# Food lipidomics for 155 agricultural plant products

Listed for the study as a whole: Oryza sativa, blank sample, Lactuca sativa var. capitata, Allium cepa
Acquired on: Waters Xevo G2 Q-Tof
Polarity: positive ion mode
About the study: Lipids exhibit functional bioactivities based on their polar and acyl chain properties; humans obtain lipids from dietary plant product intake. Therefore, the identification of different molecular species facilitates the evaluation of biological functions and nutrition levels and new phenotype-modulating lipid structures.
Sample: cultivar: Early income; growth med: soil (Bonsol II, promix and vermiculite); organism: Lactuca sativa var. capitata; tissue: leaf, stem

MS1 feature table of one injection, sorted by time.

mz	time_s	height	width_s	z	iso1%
695.463	767	6.8e2	4	-	-
149.021	767	4.7e2	4	-	-
717.534	767	4.4e2	2	-	-
765.501	767	3.5e2	5	-	-
599.492	767	3.7e2	3	-	-
169.130	768	5.1e2	1	-	-
241.203	768	3.3e2	6	-	-
188.958	768	7.8e2	2	-	-
689.496	768	5.4e2	1	-	-
715.508	769	8.7e2	5	-	-
673.485	769	3.1e2	3	-	-
716.522	769	4.8e2	7	-	-
696.469	769	3.4e2	2	-	-
188.958	770	8.8e2	5	-	-
1270.382	770	3.1e2	5	-	-
691.515	771	8.1e2	10	1	39
691.530	771	4.7e2	3	-	-
391.282	771	4.2e2	6	-	-
129.101	771	4.0e2	3	-	-
118.085	771	3.0e2	5	-	-
713.495	772	6.8e2	4	-	-
1270.732	772	4.3e2	3	-	-
710.474	772	4.2e2	4	-	-
171.134	772	4.2e2	1	-	-
695.465	772	3.5e2	4	-	-
1275.712	773	5.3e2	1	-	-
713.495	774	1.1e3	1	-	-
1270.420	774	3.8e2	1	-	-
1270.716	775	5.1e2	5	-	-
716.510	775	6.3e2	1	-	-
147.932	775	1.1e3	7	-	-
1271.063	776	3.9e2	4	-	-
149.931	776	9.7e2	18	-	-
1275.722	776	6.2e2	9	1	41
715.496	776	4.0e2	3	-	-
129.101	776	3.3e2	4	-	-
146.979	776	4.4e2	3	-	-
171.147	776	3.9e2	2	-	-
1270.361	776	5.1e2	3	-	-
144.981	776	4.7e2	4	-	-
575.501	777	3.3e2	6	-	-
167.010	777	3.2e2	4	-	-
690.499	777	8.5e2	3	-	-
716.522	778	3.7e2	3	-	-
186.042	778	8.0e2	4	-	-
1270.393	778	5.4e2	4	-	-
170.128	779	8.0e2	5	-	-
188.954	779	7.5e2	2	-	-
1270.380	779	3.8e2	4	-	-
188.963	779	5.3e2	1	-	-
957.025	780	3.3e2	2	-	-
1275.371	781	5.6e2	2	1	96
200.059	781	4.9e2	3	-	-
688.479	781	4.2e2	2	-	-
1271.058	781	3.9e2	2	-	-
118.084	781	3.5e2	2	-	-
1271.037	782	4.6e2	1	-	-
118.088	782	3.2e2	3	-	-
188.959	783	9.3e2	12	-	-
690.503	783	6.9e2	3	-	-
714.487	783	5.1e2	3	-	-
716.517	783	3.3e2	6	-	-
169.088	783	3.7e2	2	-	-
186.045	783	7.9e2	9	-	-
139.042	783	4.1e2	1	-	-
1270.715	783	4.6e2	3	-	-
190.958	784	9.5e2	7	-	-
690.516	784	4.4e2	3	1	37
186.041	785	3.8e2	2	-	-
170.122	785	3.4e2	3	-	-
197.003	785	3.0e2	2	-	-
149.932	785	9.9e2	11	-	-
200.055	785	3.5e2	3	-	-
118.089	785	3.0e2	2	-	-
190.954	786	8.9e2	3	-	-
1275.728	786	3.4e2	2	1	83
1275.684	787	3.9e2	3	-	-
171.147	787	4.7e2	3	-	-
200.063	787	3.2e2	1	-	-
170.124	788	3.5e2	2	-	-
186.042	788	3.3e2	3	-	-
712.486	789	4.1e2	2	-	-
146.980	790	9.7e2	3	-	-
155.977	791	4.7e2	2	-	-
196.997	791	3.9e2	2	-	-
146.984	792	7.9e2	3	-	-
188.953	792	4.5e2	2	-	-
197.001	793	4.2e2	2	-	-
190.955	793	4.0e2	3	-	-
188.957	794	7.6e2	2	-	-
190.960	794	6.1e2	2	-	-
279.094	794	3.3e2	3	-	-
147.936	795	8.0e2	2	-	-
190.957	796	6.3e2	5	-	-
118.085	796	3.0e2	2	-	-
103.956	797	8.9e2	4	-	-
188.961	799	6.3e2	4	-	-
103.959	799	3.8e2	2	-	-
170.127	800	7.3e2	3	-	-
118.090	800	4.7e2	2	-	-
